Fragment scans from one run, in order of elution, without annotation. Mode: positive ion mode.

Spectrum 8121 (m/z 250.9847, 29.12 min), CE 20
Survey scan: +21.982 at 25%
250.9882;40 241.9857;100 223.9767;82 196.9660;67

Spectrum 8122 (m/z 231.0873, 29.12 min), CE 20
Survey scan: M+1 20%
185.0827;95 89.0385;100

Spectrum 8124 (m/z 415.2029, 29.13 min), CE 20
119.0858;100

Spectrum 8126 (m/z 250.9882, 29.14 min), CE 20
250.9873;46 241.9870;93 223.9763;100 196.9644;48

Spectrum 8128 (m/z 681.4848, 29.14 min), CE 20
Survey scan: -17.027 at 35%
664.4569;48 663.4554;100

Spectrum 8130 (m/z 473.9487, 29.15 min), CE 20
464.9584;100

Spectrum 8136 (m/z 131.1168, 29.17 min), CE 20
73.0651;100

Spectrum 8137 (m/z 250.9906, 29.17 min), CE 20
250.9879;58 241.9866;86 223.9762;100 196.9651;42

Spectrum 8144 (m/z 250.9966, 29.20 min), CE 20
241.9870;68 223.9763;100 196.9654;57

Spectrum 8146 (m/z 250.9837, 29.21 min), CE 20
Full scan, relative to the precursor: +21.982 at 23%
241.9872;100 223.9770;81 196.9654;72

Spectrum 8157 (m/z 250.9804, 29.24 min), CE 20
241.9865;63 223.9768;100 196.9670;45

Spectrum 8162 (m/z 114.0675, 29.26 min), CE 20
114.0665;100

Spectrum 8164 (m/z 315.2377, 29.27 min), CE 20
91.0546;100

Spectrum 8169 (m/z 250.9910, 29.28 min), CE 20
241.9880;97 223.9770;100 196.9663;74

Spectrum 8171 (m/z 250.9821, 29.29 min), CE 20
241.9880;79 223.9762;100 196.9650;48

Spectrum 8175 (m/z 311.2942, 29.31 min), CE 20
91.0536;100

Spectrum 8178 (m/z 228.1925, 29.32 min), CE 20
185.0826;87 109.1012;88 95.0854;100 89.0388;100 83.0861;50 81.0695;55 67.0541;71

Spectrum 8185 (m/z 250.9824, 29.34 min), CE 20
241.9864;95 223.9765;100 196.9666;70

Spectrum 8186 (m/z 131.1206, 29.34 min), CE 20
73.0648;100

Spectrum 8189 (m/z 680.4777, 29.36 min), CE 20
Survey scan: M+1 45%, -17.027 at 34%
664.4624;42 663.4524;100 607.3917;22

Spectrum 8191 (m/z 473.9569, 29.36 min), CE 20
473.9580;100

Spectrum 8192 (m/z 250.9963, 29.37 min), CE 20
241.9861;85 223.9757;100 196.9660;54

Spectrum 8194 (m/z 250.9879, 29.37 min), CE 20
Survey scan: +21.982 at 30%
250.9869;61 241.9871;51 223.9755;100 196.9671;46

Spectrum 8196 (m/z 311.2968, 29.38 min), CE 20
91.0537;100

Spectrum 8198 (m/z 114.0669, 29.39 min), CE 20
70.0653;100

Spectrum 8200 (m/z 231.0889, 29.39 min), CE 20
185.0828;100 89.0389;93

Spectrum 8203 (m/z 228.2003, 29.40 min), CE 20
185.0806;79 109.1019;48 95.0853;100 89.0387;59 83.0851;49 81.0694;44

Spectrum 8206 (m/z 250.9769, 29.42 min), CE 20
241.9870;55 223.9752;100 196.9648;57

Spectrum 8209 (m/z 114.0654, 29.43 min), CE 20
114.0670;100

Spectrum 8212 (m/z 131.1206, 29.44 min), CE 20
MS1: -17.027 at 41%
73.0643;100

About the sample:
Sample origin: Homo sapiens
Instrument: Bruker Impact II QqTOF
Method: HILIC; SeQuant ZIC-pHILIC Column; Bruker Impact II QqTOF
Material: serum
Clinical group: decompensated NAFLD-related cirrhosis
Run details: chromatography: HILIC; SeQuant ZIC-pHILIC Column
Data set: Cirrhosis-related metabolomics study
